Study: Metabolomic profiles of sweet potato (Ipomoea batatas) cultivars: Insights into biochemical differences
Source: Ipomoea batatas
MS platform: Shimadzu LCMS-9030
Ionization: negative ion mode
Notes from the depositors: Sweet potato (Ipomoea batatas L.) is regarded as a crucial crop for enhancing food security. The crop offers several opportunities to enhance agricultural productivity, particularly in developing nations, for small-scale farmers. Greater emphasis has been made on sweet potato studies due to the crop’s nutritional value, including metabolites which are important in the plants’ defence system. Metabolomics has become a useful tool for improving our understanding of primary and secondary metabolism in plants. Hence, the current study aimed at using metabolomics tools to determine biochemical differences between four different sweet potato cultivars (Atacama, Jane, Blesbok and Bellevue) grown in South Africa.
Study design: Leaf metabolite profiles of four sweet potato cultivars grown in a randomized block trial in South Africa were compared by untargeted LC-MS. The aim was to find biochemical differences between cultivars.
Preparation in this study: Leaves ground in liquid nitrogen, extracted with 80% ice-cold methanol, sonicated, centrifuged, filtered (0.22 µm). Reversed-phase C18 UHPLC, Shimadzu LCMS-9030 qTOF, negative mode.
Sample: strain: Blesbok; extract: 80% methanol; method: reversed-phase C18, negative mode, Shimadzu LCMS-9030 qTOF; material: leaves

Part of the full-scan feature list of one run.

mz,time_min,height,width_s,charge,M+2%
663.1777,3.59,8.4e2,4,-,-
353.2000,3.60,3.4e3,4,-,-
677.1558,3.60,2.4e3,4,-,-
359.0771,3.60,1.8e3,4,-,-
851.2085,3.60,1.7e3,4,1,-
437.1247,3.60,1.3e3,2,-,-
442.1027,3.60,9.1e2,3,-,-
816.1734,3.60,9.0e2,7,-,-
653.1577,3.60,1.2e3,3,-,-
891.1989,3.60,3.0e3,7,1,-
555.1126,3.60,2.1e3,7,-,-
585.6312,3.60,1.1e3,8,1,-
275.0754,3.60,1.0e3,6,-,-
377.1249,3.60,8.2e2,5,-,-
826.2207,3.61,2.9e3,4,1,23
824.2063,3.61,2.7e3,5,1,-
423.1322,3.61,2.0e3,5,1,-
703.1535,3.61,1.9e3,5,-,-
246.0772,3.61,1.8e3,6,-,-
706.1723,3.61,1.4e3,5,-,-
438.1385,3.61,1.2e3,6,-,-
547.1103,3.61,1.1e3,8,-,-
631.1063,3.61,8.5e2,4,-,-
623.3168,3.61,8.1e2,3,-,-
815.1697,3.61,1.9e3,9,-,-
743.1493,3.61,1.3e3,3,-,-
888.2313,3.61,1.1e3,10,-,-
345.0988,3.61,1.1e3,5,-,-
343.0929,3.61,8.8e2,4,-,-
173.0454,3.61,8.2e2,6,-,-
718.1483,3.62,1.2e3,9,-,-
522.1350,3.62,1.1e3,4,-,-
551.1779,3.62,2.3e3,7,1,-
389.0887,3.62,1.9e3,5,1,-
609.1456,3.62,1.4e3,4,-,-
273.0075,3.62,2.4e3,5,-,-
295.0827,3.62,2.1e3,5,-,-
137.0241,3.63,3.4e3,4,-,-
717.1450,3.63,2.2e3,11,-,-
381.0832,3.63,1.5e3,5,-,-
425.1671,3.63,1.3e3,3,-,-
363.0713,3.63,8.8e2,3,-,-
704.1582,3.63,8.3e2,3,-,-
399.1305,3.63,2.3e3,4,-,-
401.1447,3.63,2.1e3,6,-,-
775.1791,3.63,1.2e3,4,-,-
491.1209,3.63,9.8e2,2,-,-
777.2604,3.63,8.5e2,6,-,-
335.0777,3.63,2.6e3,11,-,-
409.0761,3.63,1.3e3,4,-,-
610.1471,3.63,8.6e2,6,-,-
531.2399,3.64,2.2e3,5,-,-
455.0982,3.64,1.6e3,4,-,-
889.1841,3.64,1.5e3,8,-,-
401.1087,3.64,1.0e3,4,-,-
746.2397,3.64,9.9e2,7,-,-
427.1252,3.64,1.5e3,4,-,-
925.2282,3.64,1.4e3,4,1,-
797.3236,3.64,1.3e3,3,1,-
872.2258,3.64,1.1e3,6,-,-
471.1160,3.64,1.0e3,4,-,-
214.1085,3.64,9.7e2,4,-,-
741.2630,3.64,9.6e2,4,-,-
795.2309,3.64,8.6e2,3,-,-
351.1297,3.64,2.2e3,4,-,-
691.1489,3.64,2.1e3,9,-,-
597.1299,3.64,1.9e3,3,1,-
967.2390,3.64,1.6e3,3,1,-
775.3412,3.64,1.5e3,3,-,-
445.0946,3.64,1.0e3,6,-,-
433.0978,3.65,3.3e3,7,-,-
668.1596,3.65,8.8e2,7,-,-
389.1301,3.65,8.8e2,4,-,-
388.1367,3.65,1.5e3,5,-,-
643.1328,3.65,8.3e2,4,-,-
433.5986,3.66,1.7e3,8,-,-
411.1334,3.66,3.0e3,3,-,-
353.1953,3.66,1.2e3,2,-,-
442.1007,3.66,8.8e2,3,-,-
491.1390,3.67,3.4e3,4,-,-
307.0753,3.67,2.2e3,2,-,-
935.2322,3.67,8.3e2,3,-,-
551.1426,3.67,8.1e2,2,-,-
771.1826,3.67,3.4e3,5,1,68
393.1772,3.67,1.8e3,8,-,-
319.1400,3.67,1.5e3,4,-,-
861.1697,3.67,9.5e2,3,-,-
837.2228,3.67,3.1e3,4,-,-
692.1615,3.67,2.2e3,4,2,-
543.0461,3.67,1.8e3,7,1,-
755.2792,3.67,1.8e3,3,1,-
593.1538,3.67,8.9e2,7,-,-
523.1189,3.68,1.9e3,8,-,-
473.1308,3.68,1.6e3,8,-,-
727.2481,3.68,1.4e3,4,-,-
691.2635,3.68,1.2e3,4,-,-
818.1739,3.68,1.1e3,6,-,-
721.2009,3.68,9.8e2,3,-,-
397.1146,3.68,8.4e2,5,-,-
899.2274,3.68,2.3e3,7,-,-
999.2231,3.68,9.1e2,3,-,-
735.2149,3.69,1.6e3,4,1,-
695.3219,3.69,1.6e3,2,-,-
307.0811,3.69,1.5e3,3,-,-
967.2432,3.69,1.2e3,2,-,-
435.0928,3.69,2.3e3,5,-,-
692.1663,3.69,2.0e3,4,-,-
421.1654,3.69,1.8e3,5,1,-
403.1609,3.69,1.0e3,6,-,-
681.2398,3.69,9.2e2,3,-,-
605.6441,3.69,8.8e2,7,2,-
383.0991,3.69,2.4e3,10,-,-
467.1600,3.69,2.1e3,8,-,-
206.0822,3.69,1.8e3,3,-,-
359.0992,3.69,1.2e3,3,-,-
618.1843,3.69,8.2e2,3,-,-
409.5912,3.70,2.9e3,5,-,-
365.0518,3.70,2.3e3,4,1,-
657.1872,3.70,2.0e3,5,-,-
993.2518,3.70,1.6e3,4,1,-
839.2228,3.70,1.4e3,4,-,-
803.1858,3.70,1.4e3,6,-,-
725.1770,3.70,1.4e3,4,-,-
900.2301,3.70,1.1e3,7,-,-
554.1013,3.70,1.1e3,5,-,-
999.2616,3.70,1.1e3,4,-,-
663.1293,3.70,9.3e2,3,-,-
841.2075,3.70,8.9e2,2,-,-
629.0910,3.70,8.5e2,3,-,-
930.2433,3.70,8.2e2,2,-,-
369.0830,3.70,3.2e3,5,-,-
203.0923,3.70,1.9e3,4,-,-
661.1201,3.70,1.5e3,4,1,-
699.1657,3.70,9.7e2,8,-,-
407.1097,3.71,1.6e3,5,-,-
901.2428,3.71,1.3e3,15,1,-
698.1724,3.71,1.1e3,10,-,-
440.0992,3.71,1.1e3,2,-,-
339.1007,3.71,9.4e2,3,-,-
929.2411,3.71,1.8e3,3,-,-
469.1384,3.71,1.4e3,6,-,-
410.0930,3.71,1.4e3,5,-,-
294.0974,3.71,1.3e3,3,-,-
641.1920,3.71,1.0e3,3,-,-
367.2097,3.71,9.6e2,3,-,-
247.0822,3.71,8.1e2,4,-,-
842.1723,3.71,2.9e3,4,1,24
375.1314,3.71,2.4e3,3,1,-
563.1781,3.71,1.8e3,3,1,-
421.1654,3.71,1.8e3,5,-,-
439.0835,3.71,1.3e3,5,-,-
705.2050,3.71,8.5e2,2,-,-
690.1441,3.71,8.4e2,6,-,-
491.1213,3.72,2.7e3,3,-,-
585.1834,3.72,1.2e3,2,-,-
706.1681,3.72,1.2e3,3,-,-
667.1515,3.72,1.1e3,7,2,-
979.2181,3.72,1.0e3,3,-,-
533.2293,3.72,9.6e2,4,-,-
743.2411,3.72,9.2e2,2,-,-
866.1899,3.72,9.1e2,5,-,-
695.3378,3.72,8.1e2,3,-,-
421.1369,3.72,2.0e3,4,1,-
524.1254,3.72,1.6e3,8,-,-
429.1778,3.72,1.5e3,3,-,-
281.1393,3.72,1.2e3,4,-,-
670.2519,3.72,1.2e3,4,1,-
530.1242,3.72,1.2e3,4,-,-
873.1021,3.72,8.6e2,4,-,-
723.1173,3.72,8.2e2,2,-,-
563.1421,3.72,2.1e3,5,1,-
675.1961,3.72,1.1e3,2,-,-
998.2178,3.72,1.1e3,9,-,-
963.2421,3.72,1.1e3,3,-,-
473.1660,3.72,8.6e2,4,-,-
863.1828,3.72,8.3e2,2,-,-
872.2304,3.72,8.1e2,3,-,-
261.1348,3.73,1.4e3,3,-,-
771.1760,3.73,1.2e3,2,-,-
709.1444,3.73,1.2e3,7,-,-
689.1339,3.73,1.2e3,7,-,-
425.1456,3.73,1.1e3,3,-,-
492.1293,3.73,1.1e3,2,-,-
583.2050,3.73,9.2e2,3,-,-
587.1052,3.73,9.1e2,4,-,-
471.0828,3.73,8.1e2,1,-,-
359.0776,3.73,2.5e3,4,-,-
347.0780,3.73,1.8e3,5,-,-
432.1966,3.73,1.6e3,3,-,-
865.1830,3.73,1.6e3,4,-,-
695.3030,3.73,1.3e3,1,-,-
470.0860,3.73,1.3e3,3,-,-
545.1318,3.73,1.3e3,3,-,-
883.1968,3.73,1.1e3,5,-,-
733.2407,3.73,1.0e3,2,-,-
564.1376,3.73,9.9e2,3,-,-
666.6480,3.73,9.8e2,9,-,-
488.0978,3.73,9.6e2,7,-,-
553.2074,3.73,9.2e2,3,-,-
671.1650,3.73,8.7e2,3,-,-
471.1518,3.73,2.4e3,7,1,-
663.1648,3.73,1.4e3,2,-,-
978.2066,3.73,1.1e3,8,-,-
475.1467,3.73,1.1e3,3,-,-
659.1273,3.73,1.0e3,3,-,-
772.6796,3.73,1.0e3,3,-,-
634.1262,3.73,9.4e2,5,-,-
797.2530,3.73,8.0e2,2,-,-
441.1411,3.74,1.9e3,3,1,-
349.1871,3.74,1.8e3,3,-,-
425.1131,3.74,1.5e3,3,-,-
725.1730,3.74,1.5e3,7,-,-
465.1149,3.74,1.4e3,2,-,-
523.6203,3.74,1.3e3,4,-,-
895.2032,3.74,1.0e3,3,-,-
599.2028,3.74,8.8e2,3,-,-
345.1012,3.74,8.5e2,4,-,-
437.2034,3.74,3.4e3,3,1,-
635.1635,3.74,2.4e3,3,1,-
526.1151,3.74,2.2e3,4,2,-
561.1261,3.74,2.1e3,3,1,-
605.1434,3.74,1.8e3,6,-,-
679.1734,3.74,1.7e3,5,-,-
678.1771,3.74,1.6e3,7,-,-
899.1748,3.74,1.5e3,4,-,-
477.1043,3.74,1.4e3,3,-,-
357.2142,3.74,1.1e3,2,-,-
999.2138,3.74,9.0e2,2,-,-
575.0182,3.74,8.7e2,3,-,-
225.1131,3.74,8.5e2,3,-,-
563.2356,3.75,2.4e3,2,-,-
439.1245,3.75,2.4e3,3,1,-
385.1644,3.75,1.9e3,3,-,-
773.6869,3.75,1.4e3,4,2,-
665.1740,3.75,1.3e3,2,-,-
707.1668,3.75,1.3e3,2,-,-
604.1355,3.75,1.0e3,7,-,-
413.1456,3.75,9.8e2,2,-,-
981.2509,3.75,9.6e2,4,-,-
499.1247,3.75,9.2e2,3,-,-
383.1387,3.75,2.8e3,3,-,-
977.2018,3.75,2.5e3,6,-,-
393.0390,3.75,1.7e3,2,-,-
573.0570,3.75,1.6e3,4,-,-
857.1997,3.75,1.4e3,2,-,-
433.2081,3.75,1.3e3,6,-,-
397.1989,3.75,1.1e3,4,-,-
597.1308,3.75,1.1e3,1,-,-
297.0986,3.75,8.8e2,2,-,-
853.2208,3.75,1.9e3,2,-,-
403.0680,3.75,1.4e3,2,-,-
473.1105,3.75,1.2e3,2,-,-
695.3136,3.75,1.1e3,1,-,-
787.1751,3.75,9.8e2,2,-,-
586.2523,3.75,8.6e2,3,-,-
517.2346,3.76,3.1e3,13,-,-
707.1528,3.76,1.8e3,1,-,-
663.1758,3.76,1.3e3,2,-,-
881.1824,3.76,1.0e3,2,-,-
820.3674,3.76,9.6e2,3,-,-
507.1514,3.76,9.1e2,2,-,-
627.1105,3.76,8.6e2,3,-,-
784.1743,3.76,8.4e2,2,-,-
427.1829,3.76,3.2e3,2,1,-
498.1203,3.76,2.9e3,3,-,-
763.2079,3.76,2.2e3,2,1,-
461.1668,3.76,2.1e3,2,1,-
857.2184,3.76,1.8e3,2,-,-
985.2130,3.76,1.7e3,3,-,-
875.2033,3.76,1.2e3,4,-,-
989.2454,3.76,8.1e2,2,-,-
755.1881,3.76,2.6e3,2,1,-
643.0338,3.76,9.8e2,3,-,-
833.1992,3.76,9.0e2,2,-,-
808.2114,3.77,2.6e3,2,1,-
538.1059,3.77,2.3e3,3,-,-
516.9548,3.77,1.5e3,1,-,-
517.5566,3.77,1.2e3,1,-,-
463.0930,3.77,9.5e2,3,-,-
741.2096,3.77,3.1e3,4,1,-
511.0932,3.77,1.3e3,7,-,-
439.1080,3.77,1.2e3,3,-,-
173.0453,3.77,8.8e2,7,-,-
799.2146,3.77,8.4e2,4,-,-
873.1911,3.77,2.6e3,4,1,-
955.2402,3.77,2.5e3,4,1,-
517.6446,3.77,2.3e3,8,-,-
883.2317,3.77,2.0e3,4,-,-
357.1194,3.77,1.6e3,4,-,-
738.1689,3.77,1.6e3,3,-,-
517.2967,3.77,1.4e3,11,-,-
821.3689,3.77,1.2e3,4,-,-
512.6103,3.77,8.9e2,2,-,-
516.6921,3.78,2.9e3,11,-,-
512.9943,3.78,1.3e3,2,-,-
512.8535,3.78,1.1e3,3,-,-
517.5950,3.78,1.9e3,10,-,-
517.7602,3.78,1.4e3,8,1,-
516.9303,3.78,1.3e3,8,-,-
518.2145,3.78,1.3e3,11,-,-
516.5563,3.79,3.0e3,10,-,-
517.2674,3.79,2.4e3,11,1,-
516.2107,3.79,2.2e3,7,-,-
517.7026,3.79,2.1e3,10,1,28
517.6732,3.79,1.8e3,11,-,-
518.0488,3.79,9.7e2,2,-,-
516.6641,3.79,3.3e3,12,-,-
516.8054,3.79,2.7e3,11,1,-
257.0567,3.79,2.5e3,6,2,-
517.0185,3.79,1.9e3,10,-,-
335.0776,3.79,1.7e3,5,-,-
927.2625,3.79,1.7e3,6,-,-
513.0309,3.79,8.4e2,2,-,-
517.8341,3.79,8.2e2,3,-,-
516.6370,3.79,3.1e3,6,-,-
516.5291,3.79,2.6e3,10,-,-
516.4234,3.79,1.9e3,3,-,-
518.6096,3.79,1.3e3,2,-,-
516.3434,3.80,3.1e3,8,2,-
516.3956,3.80,2.8e3,9,-,-
517.7314,3.80,1.7e3,10,-,-
306.1098,3.80,1.7e3,6,-,-
518.6467,3.80,1.1e3,10,-,-
135.0447,3.80,1.9e3,10,-,-
928.2666,3.80,9.8e2,6,-,-
516.7744,3.80,3.4e3,10,-,-
517.5620,3.80,1.9e3,3,-,-
516.9860,3.80,1.8e3,10,-,-
518.2473,3.80,1.5e3,9,-,-
515.7835,3.81,3.2e3,8,-,-
516.5029,3.81,3.0e3,10,-,-
516.0782,3.81,3.0e3,9,-,-
515.5337,3.81,2.3e3,10,-,-
516.8743,3.81,2.1e3,10,3,-
518.0746,3.81,9.9e2,10,-,-
516.7172,3.81,3.2e3,8,3,-
516.9037,3.81,1.6e3,10,-,-
518.6751,3.81,1.0e3,9,-,-
512.9696,3.82,1.3e3,3,-,-
517.4826,3.82,1.1e3,11,-,-
517.3726,3.82,9.7e2,4,-,-
981.2711,3.82,9.3e2,4,1,-
517.7850,3.82,1.2e3,9,-,-
519.2317,3.82,1.2e3,2,-,-
615.0981,3.82,1.2e3,5,-,-
465.1447,3.82,1.1e3,5,-,-
517.0912,3.82,1.9e3,11,-,-
513.4020,3.82,9.9e2,2,-,-
307.1067,3.82,9.8e2,4,-,-
178.9936,3.82,8.4e2,4,-,-
516.6146,3.83,3.0e3,6,1,39
599.1458,3.83,1.6e3,7,-,-
451.0894,3.83,1.8e3,4,-,-
519.2524,3.83,8.7e2,2,-,-
898.2623,3.83,1.8e3,5,-,-
514.9720,3.83,1.7e3,2,-,-
515.3699,3.83,1.4e3,4,-,-
747.2208,3.83,8.6e2,3,-,-
585.1669,3.84,1.5e3,4,1,-
517.5155,3.84,1.3e3,9,-,-
453.0982,3.84,2.7e3,4,-,-
629.0506,3.84,2.4e3,7,1,-
302.0391,3.84,1.4e3,4,-,-
513.2051,3.84,9.6e2,3,-,-
494.1030,3.84,3.2e3,5,1,-
289.0752,3.84,2.4e3,4,1,-
898.3201,3.84,2.1e3,3,-,-
897.4459,3.84,9.4e2,1,-,-
597.1021,3.85,3.4e3,11,-,-
499.1461,3.85,1.4e3,2,-,-
898.2360,3.85,8.2e2,3,-,-
519.2433,3.85,1.7e3,2,-,-
565.2514,3.85,1.1e3,5,-,-
969.2285,3.85,9.9e2,4,-,-
353.2090,3.85,8.3e2,2,-,-
543.0451,3.85,8.2e2,2,-,-
515.5153,3.86,3.2e3,10,-,-
898.2731,3.86,1.8e3,1,-,-
513.1629,3.86,1.6e3,3,-,-
899.2651,3.86,1.7e3,1,-,-
179.0349,3.86,1.6e3,9,-,-
191.0162,3.86,1.2e3,5,-,-
967.2932,3.86,9.9e2,4,-,-
478.1080,3.86,2.6e3,6,-,-
994.2365,3.86,1.5e3,6,-,-
520.1890,3.86,1.0e3,2,-,-
899.2311,3.87,1.8e3,6,-,-
415.1286,3.87,1.7e3,4,-,-
753.1747,3.87,8.8e2,4,-,-
403.1613,3.87,8.1e2,5,-,-
725.1735,3.87,1.3e3,6,-,-
999.2115,3.87,1.2e3,4,-,-
437.2038,3.87,1.2e3,6,-,-
512.6073,3.87,1.0e3,4,-,-
516.6371,3.87,3.1e3,4,-,-
993.2330,3.87,2.8e3,6,-,-
919.1037,3.87,2.1e3,5,1,-
598.1059,3.87,1.2e3,11,-,-
518.7316,3.87,8.3e2,11,-,-
519.1925,3.88,2.3e3,4,-,-
